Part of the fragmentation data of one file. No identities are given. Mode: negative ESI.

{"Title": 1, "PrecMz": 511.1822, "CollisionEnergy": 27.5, "ms2": [[59.0125, 6], [80.9639, 5], [87.0438, 6], [108.0205, 32], [123.0441, 13], [152.0106, 74], [155.1068, 23], [167.0341, 100], [191.0554, 11], [199.0969, 29], [241.1078, 10], [283.1186, 14], [331.1184, 11], [343.1394, 6]]}

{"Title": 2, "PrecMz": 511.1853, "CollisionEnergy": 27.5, "ms2": [[71.0126, 4], [78.9846, 4], [79.9561, 6], [80.9639, 48], [94.9797, 13], [106.9797, 3], [122.9748, 4], [134.9747, 3], [148.9905, 4], [152.9854, 6], [164.9855, 9], [211.1334, 6], [225.0070, 15], [511.1853, 100]]}

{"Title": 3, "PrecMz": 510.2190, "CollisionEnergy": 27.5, "ms2": [[61.9870, 100], [69.2096, 2]]}

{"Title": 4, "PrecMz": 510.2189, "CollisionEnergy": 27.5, "ms2": [[61.9870, 100], [119.0491, 2], [191.0555, 5], [284.0319, 2], [285.0400, 5], [447.0938, 4]]}

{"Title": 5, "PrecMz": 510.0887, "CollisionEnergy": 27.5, "ms2": [[61.9870, 8], [133.0280, 2], [151.0028, 3], [199.0402, 2], [256.0377, 3], [284.0325, 50], [285.0402, 100], [286.0439, 9], [447.0929, 97], [448.0964, 13]]}

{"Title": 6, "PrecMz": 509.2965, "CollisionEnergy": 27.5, "ms2": [[59.0125, 52], [71.0126, 21], [83.0125, 6], [85.0282, 9], [89.0232, 7], [101.0232, 15], [113.0231, 7], [119.0491, 8], [151.0029, 9], [191.0557, 9], [284.0327, 6], [285.0406, 10], [447.0963, 8], [509.2956, 100]]}

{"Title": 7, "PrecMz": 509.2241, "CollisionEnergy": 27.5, "ms2": [[59.0125, 31], [61.9871, 10], [71.0126, 30], [72.9917, 12], [73.0281, 9], [75.0075, 47], [85.0283, 14], [89.0231, 19], [101.0232, 34], [113.0235, 11], [191.0557, 8], [347.1710, 100], [348.1756, 8], [509.2211, 9]]}

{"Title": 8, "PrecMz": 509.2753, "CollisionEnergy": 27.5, "ms2": [[83.0489, 11], [109.0648, 19], [163.1119, 16], [171.1018, 23], [185.1175, 9], [207.1019, 43], [209.1176, 100], [225.1128, 25], [227.1286, 14], [285.0400, 10], [295.2280, 25], [473.2545, 15], [491.2585, 24], [509.2752, 52]]}

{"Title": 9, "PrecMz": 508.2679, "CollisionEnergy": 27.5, "ms2": [[78.9577, 14], [113.0961, 3], [129.0909, 5], [140.0108, 5], [169.1225, 4], [181.1228, 4], [197.1175, 12], [199.1329, 7], [211.1334, 18], [214.0482, 8], [293.2123, 12], [311.2227, 100], [312.2263, 10], [508.2681, 42]]}

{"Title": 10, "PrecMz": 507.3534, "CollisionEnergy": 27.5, "ms2": [[59.0125, 31], [71.0125, 62], [73.0282, 17], [83.0126, 9], [85.0282, 29], [89.0232, 11], [99.0076, 8], [101.0232, 46], [113.0233, 22], [159.0291, 6], [161.0446, 22], [191.0554, 11], [345.3008, 15], [507.3535, 100]]}

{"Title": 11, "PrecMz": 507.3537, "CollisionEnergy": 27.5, "ms2": [[59.0125, 35], [71.0125, 55], [73.0282, 16], [83.0126, 8], [85.0282, 25], [89.0232, 15], [99.0076, 8], [101.0232, 41], [113.0234, 21], [137.0235, 8], [161.0446, 19], [191.0553, 21], [345.3008, 17], [507.3535, 100]]}

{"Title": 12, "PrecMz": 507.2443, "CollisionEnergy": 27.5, "ms2": [[59.0125, 100], [71.0125, 62], [73.0282, 9], [85.0282, 14], [87.0074, 12], [89.0232, 84], [93.0331, 10], [101.0232, 42], [113.0233, 17], [119.0340, 14], [131.0339, 35], [149.0445, 67], [191.0554, 64], [447.2230, 42]]}

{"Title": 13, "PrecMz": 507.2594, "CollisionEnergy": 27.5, "ms2": [[59.0123, 9], [61.9869, 13], [81.0333, 7], [97.0645, 7], [125.0961, 24], [145.0284, 10], [187.0966, 6], [191.0552, 6], [209.1176, 25], [445.2231, 40], [463.2336, 100], [464.2353, 12], [489.2503, 44], [507.2599, 15]]}

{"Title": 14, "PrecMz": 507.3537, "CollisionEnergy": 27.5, "ms2": [[59.0125, 26], [71.0125, 50], [73.0282, 14], [83.0125, 7], [85.0282, 27], [89.0231, 11], [99.0075, 6], [101.0232, 32], [113.0232, 19], [159.0291, 5], [161.0446, 18], [191.0553, 8], [345.3005, 10], [507.3534, 100]]}

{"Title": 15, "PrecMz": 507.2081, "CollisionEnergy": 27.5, "ms2": [[59.0125, 100], [61.9870, 4], [68.9968, 7], [71.0126, 9], [85.0282, 4], [89.0233, 4], [101.0232, 19], [161.0444, 4], [181.0498, 33], [191.0551, 5], [196.0733, 35], [211.0970, 79], [212.1003, 5], [235.0816, 4]]}

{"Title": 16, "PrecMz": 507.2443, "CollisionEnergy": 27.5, "ms2": [[59.0125, 100], [71.0125, 62], [73.0282, 9], [85.0282, 14], [87.0074, 12], [89.0232, 84], [93.0331, 10], [101.0232, 42], [113.0233, 17], [119.0340, 14], [131.0339, 35], [149.0445, 67], [191.0554, 64], [447.2230, 42]]}

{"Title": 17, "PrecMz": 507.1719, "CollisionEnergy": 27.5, "ms2": [[59.0125, 47], [69.0332, 81], [71.0125, 51], [89.0231, 53], [95.0490, 10], [101.0231, 25], [113.0233, 13], [121.0647, 14], [131.0340, 20], [149.0446, 23], [151.0754, 25], [191.0554, 44], [195.0657, 14], [507.1714, 100]]}

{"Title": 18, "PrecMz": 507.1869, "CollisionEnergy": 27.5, "ms2": [[59.0125, 49], [71.0125, 19], [85.0283, 12], [89.0232, 14], [101.0232, 14], [103.0388, 12], [145.0286, 13], [146.0364, 33], [147.0444, 15], [161.0598, 11], [163.0392, 52], [163.0594, 9], [164.0470, 21], [179.0706, 100]]}

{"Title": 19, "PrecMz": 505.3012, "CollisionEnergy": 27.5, "ms2": [[59.0125, 12], [71.0125, 22], [75.0075, 15], [83.0124, 6], [85.0282, 22], [87.0075, 8], [95.0126, 8], [99.0074, 19], [113.0233, 31], [249.0612, 26], [255.2327, 100], [256.2363, 7], [267.0728, 7], [505.3004, 99]]}

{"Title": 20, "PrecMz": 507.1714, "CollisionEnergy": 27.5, "ms2": [[59.0125, 100], [69.0332, 53], [71.0125, 61], [85.0283, 13], [89.0231, 52], [95.0490, 16], [101.0232, 20], [113.0233, 29], [131.0339, 10], [149.0445, 11], [191.0556, 14], [213.0763, 20], [357.1189, 13], [507.1711, 72]]}

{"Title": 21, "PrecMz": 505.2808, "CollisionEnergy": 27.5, "ms2": [[59.0125, 2], [78.9577, 3], [117.0335, 22], [119.0491, 31], [121.0286, 4], [145.0285, 100], [146.0317, 4], [163.0392, 23], [191.0554, 3], [267.1966, 2], [285.2071, 8], [413.2332, 15], [431.2436, 18], [505.2806, 65]]}

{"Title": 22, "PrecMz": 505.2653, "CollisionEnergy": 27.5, "ms2": [[59.0125, 72], [71.0125, 100], [73.0282, 23], [83.0125, 13], [85.0282, 34], [89.0231, 50], [99.0076, 10], [101.0232, 63], [113.0233, 26], [131.0339, 28], [149.0446, 19], [161.0446, 28], [373.2228, 44], [505.2654, 92]]}

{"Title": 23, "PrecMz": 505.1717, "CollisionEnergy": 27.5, "ms2": [[89.0384, 2], [105.0334, 4], [133.0285, 9], [177.0186, 100], [178.0219, 5], [191.0554, 4], [505.1714, 11]]}

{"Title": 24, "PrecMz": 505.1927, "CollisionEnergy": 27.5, "ms2": [[59.0125, 100], [69.0333, 10], [71.0125, 18], [85.0283, 10], [89.0232, 14], [97.0283, 22], [113.0234, 26], [149.0446, 8], [161.0235, 14], [179.0342, 24], [191.0554, 10], [193.0500, 14], [194.0578, 27], [209.0814, 98]]}

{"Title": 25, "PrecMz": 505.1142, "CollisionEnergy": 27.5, "ms2": [[121.0284, 100], [122.0319, 3], [181.0652, 4], [197.0602, 3], [225.0552, 2], [313.0718, 5], [417.0976, 11], [505.1142, 8]]}

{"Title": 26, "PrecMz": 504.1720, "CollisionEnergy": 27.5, "ms2": [[59.0125, 100], [71.0125, 23], [74.0235, 10], [75.0074, 8], [89.0232, 24], [93.0333, 41], [101.0233, 26], [113.0234, 9], [116.0343, 16], [119.0338, 9], [123.0441, 54], [140.0344, 35], [179.0551, 11], [282.0992, 8]]}

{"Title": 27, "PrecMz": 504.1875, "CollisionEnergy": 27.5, "ms2": [[59.0125, 22], [69.0332, 25], [71.0125, 13], [81.0333, 12], [118.0649, 10], [124.0394, 16], [147.0441, 13], [177.0185, 19], [191.0553, 69], [192.0588, 20], [228.1025, 60], [272.0927, 100], [324.1239, 24], [504.1871, 35]]}

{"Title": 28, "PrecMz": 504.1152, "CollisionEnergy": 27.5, "ms2": [[59.0126, 81], [71.0126, 100], [89.0232, 53], [101.0232, 55], [151.0028, 33], [231.0168, 36], [232.0243, 33], [255.0299, 47], [324.0513, 39], [342.0620, 41], [373.2235, 32], [394.0779, 47], [486.1041, 43], [504.1123, 45]]}

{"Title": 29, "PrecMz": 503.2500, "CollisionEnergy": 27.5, "ms2": [[59.0125, 77], [71.0125, 100], [73.0282, 23], [83.0126, 13], [85.0282, 30], [89.0231, 73], [101.0232, 63], [113.0233, 28], [125.0234, 10], [131.0340, 32], [149.0446, 32], [161.0446, 22], [371.2072, 19], [503.2498, 63]]}

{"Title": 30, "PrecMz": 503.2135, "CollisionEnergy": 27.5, "ms2": [[59.0125, 6], [61.9871, 2], [71.0125, 8], [85.0282, 9], [87.0074, 2], [89.0232, 5], [93.0334, 6], [101.0232, 3], [149.0446, 2], [173.0444, 3], [191.0555, 100], [192.0592, 4], [279.1235, 6], [443.1927, 2]]}

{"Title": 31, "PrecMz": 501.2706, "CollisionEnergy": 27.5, "ms2": [[59.0125, 100], [71.0125, 4], [73.0283, 4], [83.0125, 2], [101.0232, 6], [113.0233, 2], [191.0554, 3]]}

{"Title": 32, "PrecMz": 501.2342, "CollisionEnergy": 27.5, "ms2": [[59.0125, 77], [71.0125, 63], [72.9917, 5], [73.0281, 8], [85.0282, 8], [87.0074, 6], [89.0231, 100], [101.0232, 43], [113.0233, 12], [119.0338, 7], [131.0339, 34], [137.0963, 5], [149.0446, 76], [191.0554, 22]]}

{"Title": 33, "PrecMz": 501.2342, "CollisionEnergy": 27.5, "ms2": [[59.0125, 77], [71.0125, 63], [72.9917, 5], [73.0281, 8], [85.0282, 8], [87.0074, 6], [89.0231, 100], [101.0232, 43], [113.0233, 12], [119.0338, 7], [131.0339, 34], [137.0963, 5], [149.0446, 76], [191.0554, 22]]}

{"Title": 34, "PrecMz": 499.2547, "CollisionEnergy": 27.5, "ms2": [[59.0124, 4], [85.0282, 11], [87.0075, 3], [93.0334, 8], [127.0392, 3], [161.0235, 2], [173.0447, 4], [191.0553, 100], [192.0588, 3], [209.1176, 4], [307.1911, 10], [325.2019, 8]]}

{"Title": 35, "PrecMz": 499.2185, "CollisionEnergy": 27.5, "ms2": [[59.0125, 3], [67.0175, 2], [72.9917, 3], [85.0282, 5], [87.0075, 4], [111.0076, 100], [112.0106, 2], [154.9976, 8], [173.0082, 30], [191.0553, 3], [499.2155, 2]]}

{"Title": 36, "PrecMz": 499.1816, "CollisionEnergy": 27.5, "ms2": [[85.0282, 8], [87.0074, 2], [93.0333, 4], [108.0205, 2], [109.0284, 2], [127.0391, 2], [152.0107, 2], [173.0447, 3], [191.0553, 100], [192.0588, 4], [202.0631, 3], [307.1189, 2], [481.1718, 3], [499.1836, 5]]}

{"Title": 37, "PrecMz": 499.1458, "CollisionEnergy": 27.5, "ms2": [[59.0124, 11], [71.0126, 11], [72.9917, 14], [85.0282, 15], [93.0333, 24], [108.0204, 15], [109.0284, 20], [121.0285, 11], [123.0441, 12], [152.0103, 14], [153.0183, 10], [173.0448, 28], [191.0553, 100], [247.0457, 9]]}

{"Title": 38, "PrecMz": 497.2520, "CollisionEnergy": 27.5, "ms2": [[59.0125, 4], [71.0489, 7], [78.9577, 12], [93.0334, 5], [152.9949, 12], [191.0552, 5], [197.1902, 15], [223.2062, 6], [225.2219, 21], [251.2013, 3], [269.2121, 100], [270.2155, 8], [497.2521, 22]]}

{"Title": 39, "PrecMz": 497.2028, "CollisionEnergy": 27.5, "ms2": [[59.0124, 7], [71.0126, 4], [87.0439, 11], [123.0441, 100], [137.0961, 9], [153.0548, 100], [155.1068, 39], [179.1068, 4], [191.0554, 14], [199.0970, 34], [241.1079, 11], [283.1184, 17], [343.1392, 11], [497.2030, 36]]}

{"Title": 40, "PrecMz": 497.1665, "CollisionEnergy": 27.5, "ms2": [[59.0125, 2], [108.0204, 4], [109.0283, 82], [110.0316, 2], [153.0183, 100], [154.0216, 4], [155.1068, 4], [191.0554, 3], [199.0968, 6], [283.1181, 3], [343.1387, 3], [497.1680, 3]]}

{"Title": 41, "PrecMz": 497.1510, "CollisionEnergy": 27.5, "ms2": [[59.0125, 100], [71.0125, 50], [72.9917, 14], [73.0281, 12], [85.0282, 20], [89.0234, 31], [93.0333, 43], [101.0231, 29], [109.0282, 14], [113.0231, 15], [123.0442, 30], [151.0392, 26], [153.0547, 14], [191.0554, 45]]}

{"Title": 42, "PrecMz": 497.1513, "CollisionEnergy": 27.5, "ms2": [[59.0125, 100], [61.9870, 15], [71.0126, 38], [85.0283, 17], [89.0232, 23], [93.0334, 43], [101.0234, 24], [113.0234, 16], [123.0439, 32], [141.0547, 17], [151.0390, 38], [153.0547, 16], [181.0497, 20], [191.0555, 48]]}

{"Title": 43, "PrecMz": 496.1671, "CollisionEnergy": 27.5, "ms2": [[59.0125, 18], [60.0159, 2], [61.0167, 2], [61.9870, 100], [63.9912, 5], [69.0333, 2], [93.0333, 3], [101.0232, 3], [151.0033, 2], [191.0552, 6], [433.1073, 4]]}

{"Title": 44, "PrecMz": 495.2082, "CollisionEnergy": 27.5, "ms2": [[59.0125, 17], [61.9870, 14], [71.0125, 16], [72.9917, 4], [73.0282, 6], [85.0282, 14], [89.0231, 9], [101.0232, 11], [113.0233, 4], [131.0341, 6], [191.0546, 4], [201.1126, 7], [363.1655, 7], [495.2082, 100]]}

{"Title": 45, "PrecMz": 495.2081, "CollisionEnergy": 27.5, "ms2": [[59.0125, 8], [71.0125, 7], [73.0282, 4], [87.0438, 3], [89.0232, 5], [101.0232, 5], [120.9954, 5], [137.0963, 9], [155.1068, 54], [156.1101, 3], [191.0553, 3], [199.0968, 21], [241.1075, 5], [495.2072, 100]]}

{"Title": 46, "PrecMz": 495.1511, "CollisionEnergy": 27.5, "ms2": [[71.0124, 6], [85.0282, 8], [95.0126, 5], [108.0205, 100], [109.0284, 62], [123.0074, 4], [151.0391, 9], [152.0105, 91], [153.0185, 30], [153.0913, 6], [191.0552, 8], [451.1607, 32], [452.1648, 4], [495.1507, 92]]}

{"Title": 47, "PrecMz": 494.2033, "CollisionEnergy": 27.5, "ms2": [[59.0126, 100], [68.9968, 18], [69.0333, 17], [71.0126, 76], [85.0282, 11], [89.0232, 83], [101.0233, 54], [113.0233, 22], [119.0340, 26], [150.0914, 19], [202.0871, 9], [230.1182, 11], [262.1082, 18], [314.1398, 8]]}

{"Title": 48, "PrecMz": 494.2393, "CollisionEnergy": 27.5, "ms2": [[61.9870, 100], [78.9578, 4], [145.0284, 5], [152.9950, 7], [431.2421, 4]]}

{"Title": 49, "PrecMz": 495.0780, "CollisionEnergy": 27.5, "ms2": [[59.0125, 15], [107.0126, 15], [125.0234, 35], [139.0027, 16], [151.0027, 66], [153.0184, 17], [169.0133, 100], [178.9978, 26], [191.0555, 20], [206.9928, 26], [233.0454, 17], [333.0257, 24], [423.0932, 16], [495.0718, 18]]}

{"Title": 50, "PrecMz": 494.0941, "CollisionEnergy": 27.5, "ms2": [[59.0125, 3], [61.9870, 100], [268.0376, 12], [269.0441, 4], [431.0983, 13]]}

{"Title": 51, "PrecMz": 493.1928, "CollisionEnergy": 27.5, "ms2": [[59.0125, 100], [61.9870, 33], [68.9969, 6], [69.0333, 16], [71.0126, 8], [89.0232, 9], [101.0233, 21], [113.0233, 3], [119.0337, 3], [155.1067, 2], [201.0763, 6], [268.0380, 5], [271.1188, 4], [431.0983, 4]]}

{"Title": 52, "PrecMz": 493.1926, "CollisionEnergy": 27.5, "ms2": [[59.0125, 100], [61.9870, 20], [68.9969, 7], [69.0332, 16], [71.0125, 7], [89.0231, 9], [101.0232, 22], [113.0232, 2], [119.0338, 3], [201.0760, 6], [268.0373, 3], [271.1179, 4]]}

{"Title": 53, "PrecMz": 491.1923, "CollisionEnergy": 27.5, "ms2": [[59.0125, 67], [71.0125, 41], [89.0231, 66], [113.0234, 6], [131.0340, 7], [149.0444, 11], [255.1031, 6], [283.0974, 31], [311.0924, 64], [325.1079, 7], [326.1158, 41], [341.1028, 8], [341.1390, 100], [342.1427, 9]]}

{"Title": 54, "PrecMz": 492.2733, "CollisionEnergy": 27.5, "ms2": [[78.9578, 14], [113.0961, 2], [140.0109, 3], [152.9947, 2], [195.1384, 17], [196.0377, 2], [214.0480, 5], [277.2174, 15], [295.2278, 100], [296.2313, 10], [492.2735, 25]]}

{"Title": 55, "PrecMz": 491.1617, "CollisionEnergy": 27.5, "ms2": [[59.0125, 7], [71.0125, 9], [73.0282, 5], [78.9576, 5], [89.0231, 17], [96.9590, 5], [131.0340, 8], [135.0440, 5], [149.0447, 100], [165.0549, 12], [177.0552, 11], [191.0551, 5], [239.0558, 9], [401.1103, 10]]}

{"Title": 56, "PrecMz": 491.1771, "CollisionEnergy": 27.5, "ms2": [[59.0125, 52], [71.0126, 25], [73.0282, 9], [85.0283, 8], [87.0075, 15], [89.0232, 27], [101.0232, 17], [103.0389, 7], [109.0648, 26], [135.0805, 100], [153.0912, 48], [191.0554, 20], [197.0814, 63], [491.1769, 86]]}

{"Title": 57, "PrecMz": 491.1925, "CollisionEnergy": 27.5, "ms2": [[59.0125, 71], [71.0125, 49], [89.0231, 79], [113.0232, 8], [131.0341, 8], [149.0446, 11], [255.1022, 9], [283.0973, 40], [311.0923, 81], [325.1076, 9], [326.1156, 48], [341.1033, 7], [341.1390, 100], [342.1434, 10]]}

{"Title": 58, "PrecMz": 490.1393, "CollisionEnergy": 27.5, "ms2": [[59.0125, 100], [69.0332, 10], [71.0125, 33], [89.0231, 33], [94.0288, 10], [97.0283, 7], [101.0233, 17], [113.0234, 13], [119.0339, 15], [122.0237, 78], [179.0552, 8], [198.0223, 40], [268.0639, 11], [374.1184, 11]]}

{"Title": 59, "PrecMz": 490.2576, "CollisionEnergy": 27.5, "ms2": [[57.0332, 4], [59.0125, 2], [78.9578, 19], [113.0961, 17], [140.0108, 3], [152.9948, 4], [167.1069, 2], [171.0054, 2], [179.1069, 2], [195.1384, 2], [214.0480, 5], [293.2121, 100], [294.2152, 9], [490.2572, 21]]}

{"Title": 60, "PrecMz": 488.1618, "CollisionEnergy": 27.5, "ms2": [[59.0124, 4], [71.0124, 2], [101.0231, 3], [102.0548, 42], [128.0342, 30], [145.0607, 3], [146.0449, 100], [147.0482, 2], [191.0555, 12], [341.1093, 2]]}

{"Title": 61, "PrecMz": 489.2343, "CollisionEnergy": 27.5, "ms2": [[59.0125, 100], [71.0125, 7], [73.0283, 3], [85.0282, 6], [87.0075, 6], [99.0076, 3], [101.0233, 4], [113.0233, 6], [123.0442, 2], [161.0449, 2], [191.0555, 10], [429.2126, 7], [447.2232, 8]]}

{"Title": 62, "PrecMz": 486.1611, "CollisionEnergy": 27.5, "ms2": [[59.0125, 43], [68.9969, 24], [71.0125, 18], [75.0076, 8], [89.0232, 24], [95.0128, 8], [98.0235, 100], [99.0186, 10], [101.0232, 51], [109.0284, 14], [123.0438, 15], [155.0340, 31], [162.0550, 42], [264.0874, 42]]}

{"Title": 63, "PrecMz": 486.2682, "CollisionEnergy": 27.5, "ms2": [[88.0391, 57], [163.1119, 3], [187.1121, 2], [309.2241, 2], [337.2171, 100], [338.2210, 12], [486.2686, 14]]}

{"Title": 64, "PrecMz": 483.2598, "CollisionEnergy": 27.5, "ms2": [[85.0282, 10], [87.0075, 2], [93.0333, 5], [111.0076, 5], [127.0390, 3], [173.0080, 2], [173.0445, 2], [191.0554, 100], [192.0593, 4], [291.1966, 4], [309.2070, 24], [483.2597, 4]]}

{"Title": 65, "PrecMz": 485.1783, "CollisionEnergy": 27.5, "ms2": [[59.0125, 34], [71.0125, 25], [78.9577, 27], [89.0232, 22], [101.0232, 29], [160.0631, 14], [161.0711, 66], [175.0869, 28], [189.0662, 83], [191.0555, 38], [203.0822, 24], [229.0976, 11], [305.1144, 34], [485.1775, 100]]}

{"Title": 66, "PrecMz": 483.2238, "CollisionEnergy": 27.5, "ms2": [[57.0333, 2], [67.0176, 3], [87.0075, 5], [111.0076, 100], [112.0110, 2], [154.9977, 3], [173.0083, 14]]}

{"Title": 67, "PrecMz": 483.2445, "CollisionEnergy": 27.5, "ms2": [[59.0125, 27], [71.0125, 46], [73.0282, 20], [78.9578, 7], [83.0126, 7], [85.0282, 20], [89.0232, 16], [99.0076, 9], [101.0232, 38], [113.0232, 16], [161.0444, 10], [191.0556, 18], [351.2021, 48], [483.2451, 100]]}

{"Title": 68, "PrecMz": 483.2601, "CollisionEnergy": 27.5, "ms2": [[67.0175, 3], [72.9918, 2], [85.0282, 12], [87.0075, 9], [93.0335, 4], [111.0077, 100], [112.0109, 2], [154.9978, 6], [173.0084, 23], [191.0555, 54], [192.0590, 2], [291.1964, 8], [309.2072, 36], [310.2112, 4]]}

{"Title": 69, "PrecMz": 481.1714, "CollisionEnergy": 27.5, "ms2": [[60.9917, 6], [67.0176, 15], [69.0333, 4], [71.0125, 6], [87.0075, 20], [93.0333, 100], [111.0440, 14], [134.0363, 20], [135.0444, 4], [155.0341, 4], [173.0446, 59], [191.0554, 4], [449.1452, 12], [481.1711, 37]]}

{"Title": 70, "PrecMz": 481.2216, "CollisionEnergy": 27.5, "ms2": [[78.9578, 64], [96.9684, 10], [111.0077, 16], [142.9980, 2], [150.9794, 3], [152.9950, 100], [171.0056, 6], [173.0085, 7], [191.0555, 3]]}

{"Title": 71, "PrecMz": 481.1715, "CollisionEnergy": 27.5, "ms2": [[60.9917, 5], [67.0176, 15], [71.0125, 5], [87.0075, 18], [93.0333, 100], [111.0440, 16], [134.0363, 22], [135.0445, 5], [173.0447, 73], [178.0263, 7], [191.0554, 5], [307.1186, 6], [449.1447, 11], [481.1714, 48]]}

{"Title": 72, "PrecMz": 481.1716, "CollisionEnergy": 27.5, "ms2": [[60.9918, 6], [67.0176, 15], [69.0332, 5], [71.0125, 4], [87.0075, 22], [93.0333, 100], [111.0440, 13], [134.0363, 10], [135.0442, 4], [173.0447, 50], [178.0261, 8], [449.1452, 30], [450.1481, 4], [481.1712, 20]]}

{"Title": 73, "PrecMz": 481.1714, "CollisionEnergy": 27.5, "ms2": [[60.9918, 6], [67.0176, 13], [69.0333, 4], [71.0126, 5], [87.0075, 20], [93.0334, 100], [94.0367, 3], [111.0440, 14], [134.0363, 8], [173.0448, 55], [178.0264, 9], [449.1452, 45], [450.1490, 6], [481.1713, 20]]}

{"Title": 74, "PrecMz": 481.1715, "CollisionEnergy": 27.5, "ms2": [[60.9917, 5], [67.0176, 15], [69.0332, 5], [71.0125, 5], [87.0075, 20], [93.0333, 100], [111.0441, 13], [134.0363, 20], [137.0233, 3], [155.0342, 3], [173.0447, 68], [191.0554, 8], [449.1449, 12], [481.1710, 42]]}

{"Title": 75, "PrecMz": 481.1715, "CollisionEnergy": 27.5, "ms2": [[93.0334, 2], [137.0234, 100], [138.0268, 3], [191.0554, 7], [481.1711, 7]]}

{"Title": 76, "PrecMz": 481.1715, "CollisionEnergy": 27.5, "ms2": [[59.0125, 4], [60.9917, 5], [67.0176, 15], [69.0333, 5], [71.0126, 5], [87.0075, 18], [93.0333, 100], [111.0440, 15], [173.0447, 51], [174.0678, 5], [191.0554, 28], [257.0821, 5], [449.1447, 28], [481.1702, 26]]}

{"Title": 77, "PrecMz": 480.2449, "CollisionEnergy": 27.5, "ms2": [[59.0125, 5], [61.9870, 100], [71.0126, 2], [85.0282, 2], [93.0334, 3], [109.0286, 2], [173.0444, 2], [191.0554, 11]]}

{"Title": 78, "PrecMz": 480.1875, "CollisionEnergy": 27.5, "ms2": [[59.0125, 83], [69.0333, 14], [71.0125, 48], [89.0232, 44], [101.0232, 23], [109.0284, 37], [113.0233, 18], [119.0339, 23], [123.0441, 17], [150.0915, 100], [153.0184, 52], [204.1024, 31], [256.1341, 78], [300.1241, 35]]}

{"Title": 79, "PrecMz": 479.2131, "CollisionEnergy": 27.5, "ms2": [[59.0125, 23], [71.0125, 23], [73.0282, 8], [83.0126, 5], [85.0282, 12], [87.0074, 3], [89.0232, 9], [99.0076, 3], [101.0232, 19], [113.0233, 6], [131.0339, 6], [173.0455, 3], [191.0554, 20], [479.2130, 100]]}

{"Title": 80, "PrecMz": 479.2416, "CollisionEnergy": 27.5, "ms2": [[57.0332, 6], [59.0125, 5], [78.9578, 17], [96.9589, 3], [110.9842, 14], [113.0961, 15], [167.0102, 5], [167.1069, 4], [185.0213, 11], [195.1379, 13], [223.1337, 18], [293.2123, 100], [294.2154, 10], [391.1537, 5]]}

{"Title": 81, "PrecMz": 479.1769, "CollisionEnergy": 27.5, "ms2": [[59.0125, 100], [71.0125, 37], [72.9918, 14], [85.0282, 8], [89.0232, 45], [95.0127, 7], [101.0233, 29], [113.0233, 14], [119.0339, 16], [123.0437, 11], [155.0336, 16], [161.0445, 6], [179.0551, 19], [225.0761, 8]]}

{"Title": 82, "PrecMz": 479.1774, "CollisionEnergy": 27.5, "ms2": [[59.0125, 100], [68.9968, 5], [71.0125, 26], [72.9918, 6], [89.0232, 38], [95.0126, 6], [101.0233, 27], [113.0234, 11], [119.0340, 14], [123.0444, 10], [155.0340, 16], [161.0447, 5], [179.0555, 14], [225.0764, 5]]}

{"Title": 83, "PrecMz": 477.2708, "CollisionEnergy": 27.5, "ms2": [[59.0126, 100], [61.9870, 3], [71.0126, 30], [73.0283, 6], [85.0283, 11], [89.0232, 17], [101.0233, 25], [113.0233, 12], [119.0340, 7], [161.0447, 19], [179.0553, 7], [191.0555, 7], [417.2493, 37], [418.2518, 4]]}

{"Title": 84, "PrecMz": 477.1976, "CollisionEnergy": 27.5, "ms2": [[59.0125, 12], [71.0125, 9], [87.0439, 7], [101.0231, 7], [108.0205, 21], [137.0962, 20], [152.0106, 11], [155.1068, 100], [199.0969, 61], [241.1076, 20], [300.0274, 46], [301.1293, 8], [315.0508, 51], [477.1970, 88]]}

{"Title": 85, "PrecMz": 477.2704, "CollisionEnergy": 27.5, "ms2": [[59.0125, 100], [71.0125, 44], [73.0282, 9], [83.0126, 5], [85.0282, 16], [89.0232, 26], [101.0233, 32], [113.0233, 20], [119.0338, 10], [161.0447, 23], [179.0551, 8], [191.0555, 9], [417.2492, 50], [418.2526, 6]]}

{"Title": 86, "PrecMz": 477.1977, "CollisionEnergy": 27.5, "ms2": [[59.0125, 10], [71.0125, 7], [101.0231, 7], [108.0206, 10], [137.0962, 17], [155.1068, 96], [199.0969, 62], [213.1127, 6], [241.1079, 19], [272.0325, 7], [300.0273, 50], [301.1292, 10], [315.0510, 62], [477.1972, 100]]}

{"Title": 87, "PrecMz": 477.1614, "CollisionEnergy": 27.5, "ms2": [[59.0125, 20], [69.0332, 16], [71.0125, 14], [72.9918, 39], [95.0490, 10], [99.0075, 26], [101.0232, 23], [105.0334, 11], [151.0389, 12], [153.0547, 62], [209.0449, 31], [239.0922, 10], [445.1339, 10], [477.1612, 100]]}

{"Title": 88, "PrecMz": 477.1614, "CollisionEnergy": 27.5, "ms2": [[59.0125, 58], [69.0333, 26], [71.0126, 36], [72.9918, 72], [89.0231, 32], [99.0076, 55], [101.0232, 65], [105.0335, 21], [117.0183, 24], [151.0391, 25], [153.0548, 100], [209.0451, 51], [445.1348, 49], [477.1578, 71]]}

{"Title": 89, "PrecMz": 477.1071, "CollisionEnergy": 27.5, "ms2": [[59.0125, 38], [71.0125, 32], [75.0074, 58], [85.0281, 8], [87.0074, 9], [89.0232, 24], [101.0233, 20], [113.0233, 11], [120.9954, 51], [135.9978, 27], [165.0371, 77], [193.0499, 9], [209.0274, 12], [477.1067, 100]]}

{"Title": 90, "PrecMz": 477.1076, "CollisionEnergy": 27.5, "ms2": [[58.9947, 6], [59.0126, 22], [69.0332, 6], [71.0126, 13], [89.0232, 15], [97.0285, 5], [101.0233, 7], [120.9955, 62], [135.9980, 16], [149.0598, 7], [165.0372, 46], [193.0499, 10], [373.1132, 7], [477.1074, 100]]}

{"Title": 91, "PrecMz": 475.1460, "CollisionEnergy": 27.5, "ms2": [[59.0125, 50], [71.0125, 18], [85.0281, 7], [87.0076, 100], [88.0028, 13], [89.0232, 18], [95.0126, 6], [101.0232, 15], [113.0233, 7], [119.0339, 6], [123.0444, 7], [155.0341, 21], [191.0554, 30], [475.1448, 10]]}

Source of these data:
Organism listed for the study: Lonicera japonica
MS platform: Q Exactive
Project: Reference metabolome of Lonicera japonica, several tissues, redundant spectra removed
